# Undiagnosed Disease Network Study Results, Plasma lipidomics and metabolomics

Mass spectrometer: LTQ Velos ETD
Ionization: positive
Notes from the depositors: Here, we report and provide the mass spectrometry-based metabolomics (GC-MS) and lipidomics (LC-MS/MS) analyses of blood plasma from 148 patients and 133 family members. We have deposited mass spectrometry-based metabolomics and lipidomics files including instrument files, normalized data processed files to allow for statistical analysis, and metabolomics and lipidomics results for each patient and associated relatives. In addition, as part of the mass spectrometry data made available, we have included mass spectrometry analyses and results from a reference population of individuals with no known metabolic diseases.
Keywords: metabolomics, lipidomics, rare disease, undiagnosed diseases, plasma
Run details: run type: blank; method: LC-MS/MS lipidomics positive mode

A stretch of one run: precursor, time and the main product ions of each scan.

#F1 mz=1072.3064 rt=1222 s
[250.9280, 36]
[266.0060, 32]
[266.9723, 88]
[269.1458, 38]
[281.0166, 214]
[282.0818, 56]
[285.0300, 91]
[285.9869, 35]
[298.9252, 91]
[299.8365, 32]
[325.9821, 42]
[340.9792, 127]
[341.9819, 89]
[355.0459, 641]
[356.0557, 261]
[358.9421, 31]
[359.9368, 34]
[369.2121, 26]
[371.1057, 126]
[372.0156, 118]
[429.0695, 345]
[430.0687, 456]
[445.2115, 142]
[446.1934, 81]
[503.0797, 274]
[504.1879, 182]
[519.0566, 26]
[577.0834, 131]
[578.0559, 47]
[593.7267, 48]
[800.0718, 56]
[816.1462, 37]
[1010.9245, 31]
[1037.5543, 312]
[1038.2001, 999]
[1041.5828, 37]

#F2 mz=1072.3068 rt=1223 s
[223.0347, 21]
[250.9762, 27]
[264.9049, 38]
[266.9870, 84]
[268.9578, 49]
[281.0030, 231]
[282.9673, 24]
[285.0483, 78]
[297.0523, 23]
[298.8851, 161]
[325.0500, 46]
[341.0220, 202]
[345.0492, 24]
[354.9596, 961]
[359.0176, 74]
[371.0762, 285]
[415.1456, 49]
[427.9452, 40]
[429.0257, 774]
[445.0921, 203]
[462.3467, 32]
[503.1522, 739]
[519.0647, 56]
[577.0826, 131]
[724.9562, 25]
[741.2465, 24]
[799.2723, 61]
[987.2892, 47]
[988.0656, 20]
[989.7265, 25]
[1020.2763, 35]
[1021.2213, 24]
[1036.5436, 230]
[1037.2366, 999]
[1040.7072, 25]
[1042.7135, 22]

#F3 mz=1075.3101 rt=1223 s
[266.8383, 82]
[268.0961, 116]
[281.0341, 132]
[282.0684, 135]
[283.1383, 107]
[299.9532, 79]
[341.0418, 117]
[342.0736, 132]
[355.1473, 644]
[356.0565, 588]
[357.0884, 624]
[358.0978, 258]
[359.0681, 102]
[369.0212, 141]
[371.2336, 141]
[372.1780, 221]
[373.2120, 124]
[429.2793, 372]
[430.1407, 300]
[431.1520, 349]
[433.4493, 94]
[445.1324, 83]
[446.1464, 180]
[503.2454, 236]
[504.1585, 344]
[505.2225, 312]
[506.0612, 322]
[577.6594, 109]
[579.2742, 94]
[596.0328, 116]
[940.6124, 118]
[1033.8164, 101]
[1038.7336, 211]
[1039.5272, 176]
[1040.3252, 999]
[1042.1302, 92]

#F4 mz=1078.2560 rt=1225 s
[1078.3418, 999]

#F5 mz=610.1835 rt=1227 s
[147.0657, 22]
[149.0449, 157]
[167.0555, 28]
[221.0845, 294]
[225.0430, 25]
[239.0951, 115]
[266.9991, 72]
[268.9781, 10]
[281.0511, 172]
[285.0097, 246]
[299.0616, 161]
[326.9653, 18]
[339.0389, 11]
[341.0178, 12]
[344.9764, 41]
[355.0698, 999]
[373.0804, 12]
[400.9847, 148]
[415.0366, 108]
[418.9954, 56]
[489.0555, 22]

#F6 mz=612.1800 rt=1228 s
[147.0656, 36]
[149.0448, 238]
[150.0437, 32]
[151.0415, 48]
[167.0554, 39]
[221.0844, 358]
[222.0847, 101]
[223.0807, 133]
[239.0949, 145]
[240.0954, 40]
[241.0917, 53]
[266.9989, 71]
[267.9991, 33]
[268.9960, 49]
[281.0509, 161]
[282.0513, 80]
[283.0480, 115]
[285.0094, 238]
[286.0098, 104]
[287.0068, 189]
[299.0615, 165]
[300.0620, 79]
[301.0588, 116]
[344.9761, 34]
[346.9741, 42]
[355.0698, 674]
[356.0706, 463]
[357.0677, 999]
[400.9838, 64]
[401.9838, 58]
[402.9824, 186]
[415.0356, 40]
[416.0371, 43]
[417.0345, 133]
[420.9926, 79]
[491.0533, 35]

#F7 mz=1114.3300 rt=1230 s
[741.4513, 192]
[801.7590, 220]
[819.6978, 249]
[888.5165, 441]
[935.0187, 327]
[947.2922, 251]
[974.7447, 125]
[977.7382, 131]
[1027.6335, 114]
[1029.2991, 999]
[1030.0200, 196]
[1050.4525, 222]
[1054.7032, 391]
[1070.1711, 119]
[1076.7153, 309]
[1096.0688, 51]

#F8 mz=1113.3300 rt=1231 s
[441.4419, 277]
[462.3289, 83]
[506.6511, 57]
[601.4271, 453]
[647.5490, 235]
[882.8847, 132]
[932.2056, 112]
[949.4703, 245]
[973.1069, 247]
[984.4840, 451]
[1010.9340, 304]
[1028.4514, 148]
[1046.5580, 317]
[1053.8060, 309]
[1065.9685, 258]
[1074.9019, 152]
[1075.9067, 506]
[1076.8147, 216]
[1084.3997, 461]
[1095.3585, 999]
[1096.0322, 284]

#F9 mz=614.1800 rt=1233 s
[149.0448, 175]
[150.0447, 53]
[151.0419, 125]
[221.0845, 203]
[222.0857, 76]
[223.0805, 254]
[224.0812, 58]
[239.0955, 78]
[240.0954, 47]
[241.0921, 110]
[266.9953, 46]
[268.9974, 70]
[281.0505, 61]
[282.0518, 60]
[283.0477, 175]
[285.0099, 113]
[286.0109, 52]
[287.0069, 263]
[288.0075, 72]
[289.0058, 61]
[299.0608, 64]
[301.0580, 162]
[302.0617, 47]
[355.0689, 181]
[356.0701, 216]
[357.0678, 999]
[358.0685, 470]
[359.0656, 579]
[402.9821, 97]
[403.9840, 51]
[404.9788, 108]
[417.0335, 104]
[418.0325, 65]
[419.0353, 85]
[422.9836, 48]
[596.3973, 49]

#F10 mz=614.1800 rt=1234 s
[221.0925, 21]
[222.1615, 16]
[223.1347, 52]
[224.2151, 12]
[268.9471, 12]
[270.0411, 20]
[270.9896, 11]
[282.1143, 16]
[283.0476, 45]
[284.1582, 64]
[285.1234, 30]
[301.0725, 36]
[302.0864, 14]
[341.2905, 12]
[343.3184, 13]
[355.1355, 175]
[356.0934, 272]
[357.0621, 999]
[358.0742, 448]
[359.0587, 727]
[372.1984, 19]
[373.2116, 18]
[374.1741, 13]
[375.2062, 42]
[418.1246, 11]
[419.0916, 18]
[492.1295, 11]
[529.0933, 27]
[554.5126, 12]
[556.2533, 30]
[579.4289, 11]
[580.5195, 17]
[581.1628, 88]
[584.4515, 11]
[596.6227, 65]
[597.4167, 193]

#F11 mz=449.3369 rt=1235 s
[109.0300, 67]
[124.9639, 57]
[129.0466, 151]
[179.1393, 120]
[201.0820, 72]
[219.2041, 47]
[222.8227, 46]
[254.2407, 47]
[262.9989, 108]
[273.1594, 52]
[279.1796, 47]
[284.9228, 93]
[289.7332, 50]
[310.0145, 49]
[318.2487, 61]
[331.0289, 100]
[333.1078, 89]
[336.3564, 61]
[337.2015, 131]
[351.2658, 53]
[360.2497, 79]
[363.9936, 287]
[364.9680, 120]
[367.0810, 304]
[368.0370, 97]
[389.3842, 535]
[391.1066, 490]
[403.4059, 63]
[405.2000, 200]
[406.1860, 128]
[413.3529, 261]
[429.7675, 170]
[431.2886, 999]
[432.3392, 177]
[433.1732, 144]
[439.1244, 71]

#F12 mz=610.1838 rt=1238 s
[147.0654, 25]
[149.0449, 154]
[167.0558, 27]
[221.0845, 298]
[225.0429, 29]
[239.0950, 112]
[266.9991, 67]
[281.0510, 174]
[285.0097, 259]
[299.0616, 168]
[326.9663, 20]
[344.9762, 36]
[355.0699, 999]
[359.0280, 11]
[373.0824, 11]
[400.9847, 146]
[415.0365, 110]
[418.9956, 48]
[489.0555, 19]

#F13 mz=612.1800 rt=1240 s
[90.8790, 51]
[120.8898, 54]
[128.9529, 81]
[149.0451, 220]
[182.1100, 58]
[221.0849, 411]
[222.0841, 89]
[223.0803, 186]
[228.2595, 54]
[233.2135, 52]
[239.0952, 147]
[255.2318, 116]
[268.9952, 85]
[281.0507, 112]
[283.0482, 143]
[283.2620, 138]
[285.0101, 247]
[286.0116, 80]
[287.0057, 189]
[299.0605, 60]
[301.0585, 127]
[333.9720, 51]
[355.0698, 532]
[356.0715, 319]
[357.0675, 999]
[370.3253, 57]
[402.9810, 182]
[414.1079, 69]
[417.0357, 170]
[427.1779, 62]
[437.0623, 55]
[471.0298, 54]
[477.2240, 54]
[515.2267, 68]
[595.5042, 65]
[607.8459, 70]

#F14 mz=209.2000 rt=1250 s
[129.0004, 14]
[139.1640, 103]
[149.0073, 999]
[166.9727, 612]
[167.8047, 14]
[181.9970, 72]
[191.0032, 934]
[192.2018, 25]

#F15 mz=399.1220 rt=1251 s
[122.9709, 17]
[128.9914, 30]
[199.1134, 245]
[211.0761, 13]
[213.0813, 105]
[225.1450, 19]
[228.8511, 13]
[232.1984, 10]
[237.2326, 16]
[255.2247, 80]
[257.2088, 14]
[273.1991, 24]
[284.2161, 16]
[289.3569, 15]
[295.0515, 16]
[296.3152, 46]
[299.0811, 999]
[300.2289, 12]
[301.1005, 17]
[309.3239, 14]
[311.1998, 23]
[312.2600, 15]
[313.7821, 13]
[314.9056, 11]
[317.0400, 26]
[331.0828, 12]
[338.8802, 57]
[341.1812, 44]
[343.1985, 10]
[353.1617, 36]
[354.9885, 14]
[357.2336, 11]
[364.1866, 14]
[380.4388, 37]
[381.1776, 131]
[382.1353, 13]

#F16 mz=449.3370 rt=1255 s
[128.9737, 70]
[204.7696, 62]
[239.2372, 77]
[257.9274, 54]
[265.0928, 56]
[279.2220, 59]
[281.2700, 60]
[283.2839, 57]
[284.9580, 190]
[307.3669, 77]
[319.3625, 52]
[329.2751, 67]
[333.2096, 105]
[346.7870, 87]
[349.4283, 76]
[357.1287, 92]
[362.7806, 181]
[363.9924, 415]
[365.2971, 82]
[367.0924, 411]
[371.0704, 106]
[375.4474, 93]
[388.8078, 185]
[389.4720, 198]
[391.0983, 628]
[392.4415, 141]
[393.2654, 78]
[405.2676, 135]
[406.6660, 56]
[408.1708, 73]
[413.4328, 260]
[421.7498, 139]
[431.4628, 999]
[440.3072, 185]
[440.9778, 56]
[443.4407, 52]

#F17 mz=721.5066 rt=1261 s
[373.2546, 137]
[437.3661, 192]
[450.2211, 150]
[463.2660, 192]
[467.5719, 118]
[489.4232, 134]
[505.4200, 121]
[529.5026, 125]
[533.0348, 109]
[555.4697, 121]
[587.7378, 140]
[603.5696, 112]
[606.6122, 247]
[621.5071, 186]
[623.5308, 304]
[627.6787, 138]
[633.5143, 160]
[635.2612, 234]
[636.2028, 674]
[637.1465, 624]
[639.6703, 314]
[640.4120, 329]
[642.5044, 144]
[645.4430, 254]
[658.3843, 149]
[661.3884, 999]
[662.3585, 155]
[663.5427, 261]
[675.3917, 167]
[676.9427, 219]
[677.9807, 184]
[702.5687, 215]
[703.6378, 687]
[704.4041, 149]
[705.5838, 133]
[712.9414, 141]

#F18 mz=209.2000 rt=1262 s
[135.0414, 20]
[139.0976, 65]
[144.9692, 10]
[149.0617, 999]
[149.8341, 11]
[151.1952, 24]
[165.0916, 18]
[167.0463, 538]
[173.0365, 15]
[182.1992, 125]
[188.8969, 31]
[189.8857, 49]
[191.0289, 963]

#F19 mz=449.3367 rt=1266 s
[128.8607, 74]
[149.1116, 44]
[175.1529, 41]
[265.1200, 101]
[285.0398, 195]
[288.0999, 50]
[293.2848, 51]
[294.3275, 43]
[333.1530, 80]
[336.2960, 106]
[340.8749, 83]
[347.1026, 44]
[351.2601, 111]
[362.9857, 96]
[363.9978, 293]
[364.9656, 87]
[367.1472, 160]
[375.4306, 46]
[377.2256, 72]
[378.0167, 115]
[380.4621, 41]
[386.2597, 54]
[389.3066, 747]
[391.0644, 213]
[392.1632, 48]
[404.2390, 83]
[405.1751, 170]
[406.1400, 99]
[413.2712, 98]
[421.4021, 115]
[426.4089, 51]
[431.3916, 999]
[432.3651, 170]
[433.4803, 132]
[438.3392, 110]
[440.9045, 41]

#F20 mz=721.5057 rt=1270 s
[223.2159, 146]
[283.2448, 720]
[298.3140, 175]
[343.3166, 116]
[387.2382, 233]
[396.2687, 168]
[462.1922, 120]
[464.8525, 265]
[484.2813, 63]
[493.5399, 91]
[531.6066, 111]
[540.8240, 46]
[558.2389, 218]
[561.4703, 137]
[571.1827, 148]
[595.4015, 161]
[606.7502, 129]
[617.7819, 184]
[623.3940, 329]
[626.2328, 146]
[633.6430, 142]
[636.0327, 651]
[644.8768, 185]
[646.4568, 129]
[647.3794, 136]
[661.1389, 586]
[663.1909, 999]
[664.2874, 80]
[677.6134, 267]
[678.3287, 163]
[683.2182, 359]
[686.1461, 313]
[703.3924, 912]
[704.5223, 589]
[712.9744, 289]

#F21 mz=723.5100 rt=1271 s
[347.4250, 36]
[387.3493, 42]
[418.4258, 39]
[441.2722, 46]
[480.2812, 52]
[506.3762, 45]
[533.5575, 46]
[555.3887, 42]
[576.0801, 45]
[580.4553, 47]
[593.3707, 35]
[595.3898, 40]
[596.5225, 77]
[602.6173, 55]
[607.3695, 39]
[608.5646, 71]
[609.5643, 49]
[625.5737, 327]
[632.5742, 43]
[635.7370, 42]
[636.8436, 52]
[637.7516, 124]
[638.6110, 386]
[641.2051, 241]
[646.6094, 61]
[660.5491, 58]
[663.4354, 590]
[664.5828, 999]
[665.5414, 96]
[687.5231, 95]
[704.9517, 177]
[705.5894, 339]
[706.4818, 201]
[709.8387, 43]
[714.0331, 43]
[723.5077, 731]

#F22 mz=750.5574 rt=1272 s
[91.9290, 12]
[92.0232, 10]
[96.0162, 15]
[99.1153, 14]
[140.1867, 13]
[168.8939, 13]
[213.8362, 12]
[233.7804, 12]
[237.2533, 15]
[327.9668, 13]
[439.1035, 13]
[439.2046, 39]
[492.1789, 15]
[495.2671, 526]
[546.8362, 13]
[551.3286, 999]
[607.3911, 711]
[663.4527, 190]
[692.5092, 16]
[740.9687, 13]

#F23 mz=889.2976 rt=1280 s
[310.2620, 104]
[504.5294, 168]
[574.0711, 159]
[587.3909, 150]
[633.5840, 110]
[691.6490, 101]
[698.7438, 134]
[702.8843, 99]
[719.1016, 124]
[722.2190, 135]
[723.4992, 127]
[727.8472, 90]
[739.1810, 122]
[741.5521, 91]
[745.3154, 103]
[757.3733, 170]
[769.6906, 144]
[773.2917, 103]
[784.3663, 110]
[801.7247, 179]
[803.9244, 169]
[804.7673, 248]
[806.8502, 433]
[807.7852, 318]
[821.2458, 131]
[825.6202, 95]
[828.8079, 402]
[829.7993, 296]
[831.0268, 286]
[831.6891, 181]
[845.3905, 227]
[853.7331, 269]
[867.5981, 200]
[870.8599, 477]
[871.6776, 999]
[872.8925, 236]

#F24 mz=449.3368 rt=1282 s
[150.0314, 62]
[253.1421, 39]
[263.2569, 57]
[285.0639, 165]
[287.3287, 51]
[299.1905, 48]
[301.1827, 40]
[306.9779, 58]
[309.1360, 49]
[322.0179, 54]
[347.1893, 42]
[351.0642, 62]
[353.1791, 49]
[360.2772, 39]
[362.4279, 122]
[363.0559, 38]
[364.1057, 260]
[365.0824, 143]
[367.1331, 301]
[371.2332, 82]
[374.1941, 39]
[377.2573, 40]
[381.1298, 40]
[389.4448, 366]
[390.2393, 51]
[391.1427, 283]
[392.1024, 47]
[402.7435, 42]
[411.2052, 38]
[413.3686, 88]
[414.3904, 38]
[419.0113, 46]
[419.9538, 66]
[431.4572, 999]
[432.5234, 122]
[433.1727, 166]

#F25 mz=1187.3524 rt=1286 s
[515.2809, 169]
[581.9575, 153]
[599.3533, 189]
[772.4547, 151]
[839.5501, 326]
[851.8777, 117]
[857.1971, 174]
[1021.6320, 160]
[1044.2656, 86]
[1069.0646, 258]
[1075.5265, 186]
[1081.4819, 293]
[1089.3898, 446]
[1101.0769, 146]
[1102.3644, 999]
[1104.9716, 302]
[1114.5536, 333]
[1120.6211, 369]
[1127.4784, 554]
[1128.4541, 276]
[1129.6437, 336]
[1142.8822, 302]
[1169.2206, 145]
[1170.0198, 437]

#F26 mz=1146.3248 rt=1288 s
[251.0698, 52]
[265.0696, 196]
[267.2159, 77]
[281.0840, 303]
[341.2484, 152]
[355.1890, 908]
[359.1810, 165]
[371.1010, 47]
[429.1984, 999]
[445.0837, 355]
[503.3678, 209]
[650.4585, 199]
[730.7077, 56]
[827.3923, 49]
[873.2281, 94]
[1003.4205, 167]
[1004.8668, 285]
[1014.3379, 73]
[1059.1898, 267]
[1061.2946, 220]
[1086.3159, 375]
[1088.4664, 75]
[1102.7451, 42]
[1110.7749, 365]
[1111.4227, 484]
[1120.4114, 96]
[1127.9049, 448]

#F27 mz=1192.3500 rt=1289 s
[841.3518, 134]
[1063.8116, 253]
[1088.1068, 437]
[1101.3394, 552]
[1107.6925, 384]
[1135.8005, 695]
[1149.7754, 999]

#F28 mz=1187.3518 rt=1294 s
[268.2697, 88]
[840.6913, 354]
[996.6293, 248]
[1100.0247, 695]
[1102.4678, 623]
[1105.2971, 999]
[1120.4756, 288]
[1122.8246, 373]
[1125.0637, 715]
[1127.3380, 566]
[1151.5620, 542]
[1156.4015, 915]
[1168.6729, 624]
[1169.7996, 225]

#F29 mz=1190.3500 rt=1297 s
[433.1280, 25]
[684.4998, 47]
[695.4248, 83]
[703.0411, 96]
[838.7747, 191]
[885.8394, 101]
[933.6320, 133]
[939.8080, 112]
[1020.6957, 24]
[1028.6710, 47]
[1049.6887, 142]
[1054.6479, 49]
[1058.6136, 130]
[1067.2701, 76]
[1074.4115, 129]
[1075.1820, 188]
[1086.4806, 35]
[1091.7452, 56]
[1092.8517, 91]
[1103.7438, 67]
[1105.4235, 999]
[1109.2762, 146]
[1130.7593, 144]
[1132.2804, 78]
[1132.9557, 111]
[1137.1796, 121]
[1154.8551, 48]
[1168.2133, 228]
[1172.7499, 494]

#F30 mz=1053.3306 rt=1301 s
[645.6769, 109]
[687.5386, 99]
[691.6074, 88]
[699.6188, 124]
[719.3922, 116]
[733.6909, 141]
[741.7033, 96]
[745.5397, 85]
[800.8909, 146]
[804.1757, 179]
[816.9448, 90]
[823.6331, 138]
[849.9478, 125]
[873.2297, 106]
[894.2792, 95]
[913.4943, 135]
[917.2468, 145]
[924.5524, 88]
[925.8602, 110]
[931.3299, 88]
[947.8563, 195]
[965.1595, 229]
[968.2707, 999]
[969.0994, 126]
[971.4375, 106]
[975.9678, 84]
[991.3138, 298]
[993.3567, 192]
[995.5652, 228]
[996.7232, 113]
[1009.0629, 251]
[1009.9307, 156]
[1016.8588, 130]
[1017.4717, 103]
[1034.7893, 324]
[1035.9025, 288]
